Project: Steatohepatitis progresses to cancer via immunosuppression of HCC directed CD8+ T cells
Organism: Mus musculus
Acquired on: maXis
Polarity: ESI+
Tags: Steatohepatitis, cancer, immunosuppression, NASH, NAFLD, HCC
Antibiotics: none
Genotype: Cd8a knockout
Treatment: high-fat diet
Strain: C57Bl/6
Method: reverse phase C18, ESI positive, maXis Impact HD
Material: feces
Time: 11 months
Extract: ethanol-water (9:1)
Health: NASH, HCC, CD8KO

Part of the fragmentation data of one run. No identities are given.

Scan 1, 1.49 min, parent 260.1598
83.0600;138
84.0437;272
84.0827;141
86.0958;777
102.0549;144
114.0538;131
116.0715;125
130.0606;116
130.1060;119
132.1032;456
143.1187;125
175.1132;159
196.1331;156
197.1318;642
198.1415;122
214.1469;443
215.1392;138
225.1261;183
240.1408;153
242.1466;498
243.1371;1000
244.1345;254

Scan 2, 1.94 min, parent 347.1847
84.0805;165
86.0966;145
112.0759;162
116.0718;288
126.0935;297
129.1052;271
136.0774;203
186.1132;149
193.1399;125
211.1086;161
211.1476;204
228.1366;187
231.0832;138
232.1212;251
269.1520;130
287.1610;151
303.1502;129
328.1852;162
329.1787;180
345.1870;246
345.2210;226
347.1850;1000

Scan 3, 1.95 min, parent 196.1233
86.0948;58
97.0668;48
103.0536;72
105.0674;81
110.0733;70
111.1193;51
112.0982;58
120.0825;1000
121.0801;78
129.1027;179
130.1475;41
131.0513;58
135.0580;41
137.0747;42
147.1207;158
164.1094;55
168.1104;98
175.1230;48
179.1155;56
180.0847;53
193.8681;42
196.1243;529

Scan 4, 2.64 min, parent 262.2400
81.0693;34
84.0442;17
86.0960;33
93.0608;17
102.0381;97
103.0448;19
120.0842;36
123.1233;22
129.0997;29
132.0833;35
132.1014;39
133.1037;18
141.1274;50
158.1194;47
170.1004;26
215.1250;38
221.1499;17
223.1361;19
227.1473;23
245.1606;27
246.0857;21
262.2393;1000

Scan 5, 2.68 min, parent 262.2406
84.9911;22
86.0959;119
102.0404;57
102.0924;27
103.0470;27
116.0747;49
120.0818;75
129.1033;26
132.1041;83
141.1325;31
145.0687;22
172.0852;51
172.1327;23
189.1280;23
197.1356;24
209.1180;23
215.1210;56
243.1227;23
243.8339;28
245.2295;24
255.2837;23
262.2397;1000

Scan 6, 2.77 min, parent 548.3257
86.0958;235
120.0805;129
129.1044;138
136.0766;111
183.1517;185
197.1308;92
199.1816;328
201.1231;100
203.1044;139
213.0922;101
213.1250;197
214.0876;70
215.1421;106
227.1798;242
231.0993;104
325.1874;88
435.2475;79
539.3198;250
539.8248;179
545.3027;132
546.2729;198
548.3255;1000

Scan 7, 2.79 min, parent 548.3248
86.0956;351
120.0815;138
136.0817;96
183.1084;92
183.1503;107
199.1854;298
201.1279;104
211.1501;88
213.1236;280
227.1746;296
229.1580;107
231.1034;98
244.1686;173
328.2270;87
435.2379;195
435.7358;89
539.3165;336
545.2962;266
545.7890;89
546.2863;261
546.8050;88
548.3260;1000

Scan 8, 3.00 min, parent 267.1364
100.0723;82
102.0586;70
105.0010;65
107.0531;56
110.0696;68
120.0839;59
125.0669;73
126.0381;68
132.1088;70
150.0976;66
157.0370;59
163.1042;58
176.0634;59
182.0522;173
183.0604;122
193.1362;93
221.1255;68
239.1406;1000
239.1759;68
240.1419;103
248.0745;59
267.1339;187

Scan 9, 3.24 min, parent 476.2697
84.0433;101
86.0963;105
88.0383;47
120.0823;135
130.0509;1000
201.1233;56
229.1591;118
230.1675;53
263.1411;40
318.1907;44
329.2191;69
375.0995;52
473.2878;58
474.2812;89
476.2668;245

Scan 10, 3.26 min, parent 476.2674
84.0438;95
86.0958;133
102.0551;43
120.0829;178
129.1023;43
130.0514;1000
131.0529;61
159.0926;64
215.1403;68
217.1310;47
229.1551;124
263.1375;42
303.1660;40
329.2146;40
358.2158;72
360.2025;51
468.7524;42
473.2815;89
473.7834;45
474.2528;91
474.2877;90
476.2680;415

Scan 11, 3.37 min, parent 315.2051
116.0723;98
160.1377;230
168.1369;276
182.1199;165
186.1565;222
194.1544;379
212.1704;350
219.1405;122
229.1548;211
230.1612;103
237.1633;1000
238.1629;271
255.1722;805
256.1745;100
261.7215;125
270.1119;111
285.2879;111
303.2927;103
307.1739;100
307.6903;98
313.1545;111
315.2073;423

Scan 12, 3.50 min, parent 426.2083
180.1039;1000
181.1053;69
305.1889;447
306.1930;68
424.1990;110
424.2489;57
426.2095;82

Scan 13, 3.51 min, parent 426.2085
86.0979;53
116.0688;40
138.0925;99
180.1039;1000
181.1090;79
305.1878;526
306.1967;64
391.2161;43
424.1898;109
424.2366;114
426.2050;59

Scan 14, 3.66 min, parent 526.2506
86.0954;49
104.0518;72
120.0826;51
129.1037;56
133.0317;136
150.0589;1000
151.0619;51
196.1313;73
279.2328;133
524.2318;40
524.2928;44

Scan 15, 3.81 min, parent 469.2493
86.0941;122
110.0727;98
129.1043;143
147.1181;129
151.1121;95
217.1364;94
277.2198;479
285.1624;270
295.2280;506
296.2324;109
343.1680;188
344.1772;589
345.1815;289
346.1796;98
369.2418;118
448.3076;124
449.2663;108
449.3101;109
466.3160;1000
467.2672;127
467.3151;357
469.2481;252

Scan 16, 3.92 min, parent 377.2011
79.0543;91
81.0690;100
99.0786;335
107.0880;83
119.0845;90
121.1023;103
125.0977;81
139.1152;90
151.1124;343
161.1340;207
163.1131;198
179.1438;383
227.1290;155
249.2214;86
259.2059;139
277.1334;103
277.2166;1000
278.2201;281
295.1911;86
295.2295;736
296.2328;140
363.1663;83

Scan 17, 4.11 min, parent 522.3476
86.0956;52
130.0851;60
135.1148;48
177.1347;46
276.1942;32
323.2428;48
341.2445;40
351.1828;61
367.2286;36
405.2604;33
416.2270;37
451.1673;58
458.3369;77
476.3365;46
504.3327;87
505.3324;41
506.2552;36
519.2163;33
519.3092;66
520.2682;70
520.3245;78
522.3455;1000

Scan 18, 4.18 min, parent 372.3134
93.0690;118
121.1040;135
135.1154;183
159.1204;93
161.1344;116
181.1235;133
185.1362;110
207.1402;145
209.1147;177
227.1277;190
255.2102;99
261.1544;97
291.2007;103
335.2287;133
339.1870;109
353.2071;120
353.2498;240
354.2578;114
355.2673;524
357.1929;109
370.2649;208
372.3109;1000

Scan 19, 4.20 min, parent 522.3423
81.0720;88
86.0969;215
87.1011;87
133.0626;93
201.1332;90
211.1510;120
225.1358;96
243.0904;121
275.2070;105
339.2458;107
351.1906;88
378.1593;96
389.2679;95
443.2365;123
504.3366;88
505.3340;225
515.6205;116
519.2201;95
519.2498;100
520.2233;123
520.3340;276
522.3431;1000

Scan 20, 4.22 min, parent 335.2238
101.0588;389
126.0950;652
133.0903;379
151.1051;442
166.0863;537
189.1568;579
191.1417;505
193.0828;442
203.1143;495
208.1352;537
224.1475;431
236.1256;389
242.0790;389
290.2205;1000
292.2318;379
297.1936;621
299.2111;379
300.2030;621
305.2164;495
315.2109;484
317.2088;821
333.2130;495

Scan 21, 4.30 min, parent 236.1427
96.0229;129
121.1025;83
124.1125;101
131.0839;129
136.0559;194
138.0454;106
142.1213;281
150.1304;106
151.0905;88
151.1158;111
166.0790;115
183.1203;138
188.1263;83
189.1340;157
193.1287;152
202.0716;120
226.1035;129
229.1568;74
230.1385;143
231.2112;120
236.1441;1000

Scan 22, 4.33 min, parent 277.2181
79.0544;218
93.0705;132
97.1022;115
107.0856;120
119.0887;132
121.1009;158
123.1058;141
133.0306;154
135.1187;115
136.9341;154
137.1313;150
159.1174;175
161.1035;145
179.1248;188
198.0692;111
206.0812;141
217.1272;124
235.1515;128
241.1300;145
256.1329;137
265.1353;145
277.2191;1000

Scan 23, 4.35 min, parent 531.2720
187.1507;156
215.1489;141
227.1200;302
228.1237;150
229.1539;236
243.0842;335
253.0694;162
271.1697;141
283.1144;139
317.2148;165
335.2232;302
494.2975;190
495.2701;173
496.2617;249
511.2593;460
512.3060;150
513.2607;686
514.2733;253
528.3170;165
529.2689;169
529.3173;150
531.2700;1000

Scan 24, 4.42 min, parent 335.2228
87.0437;400
117.0736;485
123.0870;400
129.0596;362
148.1225;476
153.1366;371
175.1501;476
180.0966;400
187.1534;543
189.1680;1000
202.1718;333
223.1347;409
230.0529;419
245.1909;352
271.1576;324
292.0541;371
299.2016;343
317.2140;590
319.2259;495
333.1471;457
333.2106;466
333.2563;371

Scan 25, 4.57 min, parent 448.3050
119.0883;448
145.1017;496
159.1166;536
161.1178;544
161.1344;448
165.0919;440
185.1328;600
199.1498;456
269.1396;472
319.2305;504
337.2512;536
338.2644;472
353.2525;472
355.2639;928
371.2585;624
395.3032;928
413.3015;912
430.3020;1000
431.3135;528
445.2577;456
446.2525;448
446.2882;632

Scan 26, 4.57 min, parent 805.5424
185.1366;135
211.1510;164
251.1875;133
327.2357;195
335.2418;163
345.2533;153
353.2511;893
354.2605;144
355.2600;164
360.2636;116
369.2414;155
371.2588;1000
372.2603;177
373.2833;231
374.2737;118
389.2736;700
390.2766;189
395.2060;118
407.2880;235
423.2714;139
425.2895;156
426.3163;122

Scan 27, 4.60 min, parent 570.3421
129.0755;70
132.0837;105
145.1011;127
147.1254;73
159.1215;94
213.1247;148
227.1200;80
247.1675;78
291.1886;93
327.2166;87
341.2535;93
355.2646;652
356.2639;182
373.2752;526
374.2791;172
391.2841;411
392.2910;103
405.2696;84
453.2692;81
567.3541;111
568.3429;189
570.3431;1000

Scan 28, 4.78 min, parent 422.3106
81.0696;286
99.0806;290
116.0728;224
157.1013;209
159.1158;279
168.1426;393
195.1413;349
196.1367;1000
277.2174;389
295.2299;606
305.2497;204
309.2198;352
323.2598;286
341.2488;231
353.2495;442
369.2468;492
371.2579;782
387.2572;398
389.2692;321
405.2671;450
406.2648;209
407.2764;442

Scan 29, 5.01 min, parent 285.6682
133.1024;104
157.1011;132
164.0802;110
194.0576;110
197.1115;166
203.1052;214
206.1165;132
215.1214;661
224.1279;1000
225.1293;257
233.1319;374
242.1366;503
243.1394;134
244.1412;110
251.1413;816
255.0958;112
260.1495;855
263.1574;175
265.1140;117
269.2059;123
272.1585;560
274.1565;279

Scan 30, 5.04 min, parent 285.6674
81.0694;145
171.0336;142
175.0332;109
178.0972;285
194.1005;229
197.1025;159
202.1170;167
205.1166;128
206.1156;225
215.1228;203
224.1274;1000
225.1325;133
233.1303;401
235.1000;116
242.1414;295
248.1341;111
251.1439;606
260.1461;669
263.1527;266
272.1616;217
274.1617;234
283.1664;222

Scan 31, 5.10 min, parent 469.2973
355.2645;687
373.2742;245
401.2557;306
401.7589;218
410.2606;356
410.7635;305
411.2213;238
419.2668;619
419.7661;311
428.2704;360
429.2323;557
431.2763;291
437.2823;204
446.2797;770
446.7794;184
447.2423;1000
448.2445;298
449.2854;206
457.7929;612
458.2931;698
465.2508;789
466.2627;321

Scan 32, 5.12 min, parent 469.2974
159.1179;180
355.2653;646
356.2663;203
373.2784;210
401.2507;288
410.2624;416
410.7620;279
411.2186;306
419.2650;303
419.7724;236
428.2711;154
429.2335;795
437.2786;222
437.7796;167
446.2803;516
446.7849;290
447.2435;1000
448.2472;386
457.7890;579
458.2880;268
465.2525;724
466.2560;233

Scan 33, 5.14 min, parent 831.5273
125.0988;172
161.1343;158
171.1037;144
189.1145;206
277.2169;552
295.2313;426
323.2588;342
353.2494;313
355.2647;1000
356.2653;248
371.2616;195
373.2740;826
374.2823;191
389.2691;196
391.2844;199
405.2316;818
406.2345;161
423.2368;413
424.3018;212
426.3227;560
632.4132;169
632.9218;134

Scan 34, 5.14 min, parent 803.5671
133.1040;74
161.1358;106
199.1522;90
213.1653;71
255.2177;72
279.2355;79
297.2436;100
323.2365;81
337.2530;102
341.2480;1000
342.2563;250
355.2665;375
356.2679;149
359.2625;502
360.2672;143
361.2367;69
373.2747;381
374.2790;196
377.2740;234
391.2827;71
395.2390;72
803.5659;174

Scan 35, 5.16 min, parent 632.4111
171.1151;245
173.1312;272
353.2454;356
355.2614;1000
371.2204;222
373.2752;326
411.2198;192
424.8106;238
427.2177;506
429.2385;226
445.2211;218
447.2371;387
453.3391;192
465.2578;272
481.2500;349
483.2757;268
490.5801;218
629.3296;421
629.3780;207
630.3721;471
630.4425;226
632.4085;375

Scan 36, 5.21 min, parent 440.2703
99.0801;481
117.0703;165
125.0968;233
133.1013;178
151.1163;266
179.1445;160
181.1637;156
189.1124;288
259.1777;189
261.2255;244
277.2208;1000
295.2278;837
296.2427;171
305.2506;226
307.2655;611
323.2604;738
324.2638;237
325.2176;171
405.2315;745
406.2318;198
438.2568;178
438.2826;171

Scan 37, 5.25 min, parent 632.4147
99.0802;36
131.0873;38
145.1013;33
159.1199;109
199.1455;36
355.2652;172
373.2776;53
401.2547;50
429.2328;170
430.2413;42
446.2781;32
446.7808;35
447.2439;519
448.2466;61
465.2602;73
466.2518;37
556.2625;34
614.4047;37
614.9005;58
623.9035;34
629.3471;53
632.4150;1000

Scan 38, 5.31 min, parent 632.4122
131.0867;48
173.1306;54
335.1599;39
337.2548;52
355.2661;211
367.2029;41
369.1766;33
373.2784;67
411.2198;63
429.2307;236
430.2365;47
437.2679;35
446.3047;39
447.2415;367
448.2446;112
465.2520;99
466.2583;56
605.4036;35
605.8947;46
623.4174;43
624.4133;35
632.4116;1000

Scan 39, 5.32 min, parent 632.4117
147.1189;54
159.1164;43
337.2524;41
355.2632;179
356.2652;54
373.2694;64
374.2791;42
391.2755;39
410.2595;47
411.2233;49
419.2645;39
429.2307;166
430.2426;79
446.2816;47
447.2419;372
448.2453;133
465.2557;96
466.2593;61
614.4078;44
614.9019;71
623.9167;45
632.4159;1000

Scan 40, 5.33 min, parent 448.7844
149.1337;142
159.1206;134
160.1126;97
185.1323;93
263.2076;114
293.2173;99
355.2680;258
401.2574;138
410.2591;181
410.7481;101
412.2214;112
415.3019;118
419.2688;118
428.2714;367
429.2296;363
430.2447;138
431.2403;132
437.2778;578
437.7781;680
446.2827;1000
446.7778;229
447.2793;651

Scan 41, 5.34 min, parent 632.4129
161.1319;41
199.1522;41
301.1551;42
355.2675;400
356.2688;48
373.2705;42
391.2899;84
410.2642;58
411.2211;116
429.2325;135
430.2426;50
431.1714;42
446.2822;68
447.2437;598
448.2474;180
463.2521;42
465.2525;152
466.2613;83
483.2743;56
614.4070;61
623.4051;83
632.4124;1000

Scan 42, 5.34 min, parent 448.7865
85.0645;138
95.0849;126
137.0457;121
139.1166;128
290.2129;136
297.2021;131
355.2658;415
356.2650;215
373.2685;119
385.2643;126
411.2243;183
415.3038;126
419.2659;393
419.7563;168
428.2807;178
429.2325;361
430.2374;158
437.2800;363
437.7783;306
446.2829;708
446.7852;351
447.2422;1000

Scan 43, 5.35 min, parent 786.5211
209.1582;54
279.2353;1000
280.2379;185
281.2434;45
301.2195;60
355.2659;173
356.2639;54
373.2775;188
377.2272;66
378.2325;231
391.2870;73
426.3251;118
632.4102;41

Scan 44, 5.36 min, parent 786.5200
95.0841;41
209.1566;45
261.2281;41
279.2342;1000
280.2390;187
301.2171;80
319.2209;43
355.2660;155
373.2739;114
377.2355;46
378.2343;238
379.2339;63
391.2887;42
426.3225;102
427.3320;53
632.9094;41

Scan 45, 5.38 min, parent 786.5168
279.2341;1000
280.2373;209
301.2189;46
355.2661;132
356.2671;45
373.2758;125
374.2792;43
378.2319;186
379.2362;45
426.3226;131

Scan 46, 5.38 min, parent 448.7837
109.1009;149
131.0850;202
159.1204;214
173.0987;157
223.0647;146
333.1729;146
355.2690;641
400.3094;143
410.2648;486
411.2250;295
411.2593;155
414.3003;242
419.2652;323
419.7676;183
428.2648;292
429.2351;545
437.2766;750
437.7860;261
438.2767;292
446.2851;907
446.7825;337
447.2459;1000

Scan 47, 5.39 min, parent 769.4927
279.2339;1000
280.2375;211
355.2650;168
373.2762;136
391.2862;62

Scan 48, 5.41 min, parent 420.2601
119.0851;392
145.1091;323
147.1195;359
159.1199;233
186.1180;257
209.1182;220
217.1412;351
227.1344;273
245.1400;257
273.1744;608
279.2342;273
291.1671;294
295.1452;1000
296.1511;282
323.2249;249
353.2509;580
357.2388;290
371.2587;245
385.1924;282
385.2298;522
401.2417;216
418.3008;216

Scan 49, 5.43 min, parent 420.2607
125.0963;200
130.0694;252
197.1341;265
217.1434;283
227.1276;354
235.1727;249
245.1450;286
273.1690;492
291.1698;200
295.1513;397
328.2323;188
339.1799;225
341.2623;222
353.2465;1000
371.2626;775
383.2513;228
385.2201;298
387.2561;492
389.2664;397
403.2348;215
405.2629;853
406.2665;286

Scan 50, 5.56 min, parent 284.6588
85.0625;136
140.0650;76
148.0651;74
159.1204;74
170.0651;157
202.0613;81
204.0925;196
204.1095;187
213.0983;81
214.1134;463
218.1233;81
223.1212;1000
227.0618;76
232.1268;530
241.1308;491
242.1393;117
253.1360;272
259.1367;129
262.1497;164
267.1561;76
271.1495;242
273.0916;78

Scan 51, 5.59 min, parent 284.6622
83.0844;115
121.1053;220
175.8979;160
177.0770;109
187.1025;128
214.1142;176
215.0602;105
215.1179;208
217.0710;134
223.1204;1000
224.1313;125
232.1247;706
233.1355;185
234.1183;105
241.1320;227
242.1414;166
251.1493;115
252.8757;105
253.1386;275
257.2452;227
262.1433;367
273.1495;217

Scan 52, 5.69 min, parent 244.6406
131.0884;68
145.1048;130
169.0611;80
170.1101;72
177.0869;70
188.1046;65
197.1015;68
199.0823;72
215.1253;169
223.1149;77
223.2821;77
224.1281;768
225.1209;128
229.1490;82
233.0948;72
233.1342;1000
234.1024;65
235.1188;140
237.0893;106
241.1324;155
242.1367;799
243.1330;152

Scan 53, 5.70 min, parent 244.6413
97.9651;84
105.0724;76
119.0847;160
149.0489;86
154.1371;84
170.0823;71
187.1489;74
188.0998;81
190.0929;170
191.1053;94
196.0964;76
197.1094;84
206.1164;193
213.1681;122
215.1209;307
224.1297;622
224.2545;84
224.8248;96
233.1346;1000
234.1344;81
242.1121;122
242.1400;975

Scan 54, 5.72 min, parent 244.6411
81.0714;48
107.0860;48
116.9992;54
147.1162;81
170.0843;96
172.8019;73
173.0954;46
178.0843;54
186.1414;57
189.0281;57
192.0239;77
200.1612;48
208.1924;57
215.1205;128
224.1282;408
225.1461;49
227.0903;48
232.1319;49
233.1315;662
235.1234;96
242.1378;1000
243.1386;142

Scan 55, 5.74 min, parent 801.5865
213.1690;51
227.1832;46
245.1575;60
337.2535;75
355.2656;1000
356.2689;253
357.2783;46
373.2760;697
374.2809;213
391.2858;129

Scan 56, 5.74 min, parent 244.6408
128.0614;74
130.0723;74
145.0988;81
164.0791;76
170.0789;218
183.0860;90
197.1090;144
198.1048;74
206.1189;83
206.2325;93
211.1571;79
215.1224;220
222.0884;67
223.0706;74
224.0309;83
224.1285;424
227.0697;81
231.7503;76
232.1287;148
233.1331;623
234.1358;130
242.1384;1000

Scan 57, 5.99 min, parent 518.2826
132.1050;124
327.7016;91
355.2699;83
413.2376;375
431.2476;431
432.2533;140
449.2596;460
450.2592;101
467.2715;323
468.3010;81
493.2479;78
495.2659;1000
496.2652;237
497.2730;95
498.3461;100
499.3062;78
500.3271;113
501.3646;103
515.2545;103
516.3051;219
516.3631;83
518.2802;119

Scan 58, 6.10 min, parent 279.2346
81.0695;421
91.0541;389
109.1038;432
120.0803;347
122.0629;347
144.0671;411
156.0662;379
163.0014;347
186.0878;432
189.0934;400
205.0803;337
207.0535;347
216.1288;589
216.2564;474
225.1378;800
226.1312;389
233.1951;610
237.1048;358
237.1445;863
255.1511;600
261.1400;358
279.2368;1000

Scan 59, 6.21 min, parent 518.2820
171.1208;96
311.2059;84
353.2532;123
355.2642;118
371.2653;171
373.2665;84
395.2299;240
402.2890;81
413.2405;480
414.2457;102
431.2476;676
432.2546;85
449.2565;404
450.2644;146
467.2659;321
468.2804;114
477.2641;82
495.2675;1000
496.2639;132
501.3186;88
515.3126;180
515.3556;127

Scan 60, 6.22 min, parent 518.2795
132.1006;145
147.1148;145
254.2038;157
325.2571;161
353.2493;228
355.2663;139
373.2787;149
395.2325;136
413.2417;511
431.2488;1000
432.2534;291
447.2447;181
449.2599;607
450.2668;185
467.2665;605
468.2766;163
495.2627;874
496.2690;318
501.3337;204
515.3663;169
516.3308;212
516.3744;200

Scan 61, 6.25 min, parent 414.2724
119.0880;84
125.0972;45
133.1039;50
135.1175;67
147.1204;66
149.1364;64
175.1488;51
179.1061;45
229.1546;61
271.2308;73
357.2826;491
358.2844;131
359.2674;44
375.2938;89
393.1925;39
395.2918;80
398.2153;41
412.2393;42
412.2663;40
412.3133;39
412.3470;63
414.2698;1000

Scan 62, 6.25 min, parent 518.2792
119.0855;183
132.1032;329
293.2168;218
319.2341;160
353.2472;237
355.2639;292
367.2111;181
389.2801;204
395.2239;434
413.2343;309
431.2409;587
447.2407;248
449.2634;258
465.2534;360
467.2725;323
468.2741;167
493.2467;172
495.2629;1000
496.2627;218
515.3019;162
516.3128;165
516.3621;227

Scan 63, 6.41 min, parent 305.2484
81.0690;304
95.0853;583
99.0833;374
113.0617;357
121.1052;461
122.1013;278
124.1212;470
132.0914;339
135.1198;1000
136.0787;252
144.0950;304
163.1162;296
163.1511;330
243.1297;278
246.9913;270
252.1402;339
267.0967;296
269.7002;287
275.8605;322
287.2023;461
290.2247;330
296.6815;348
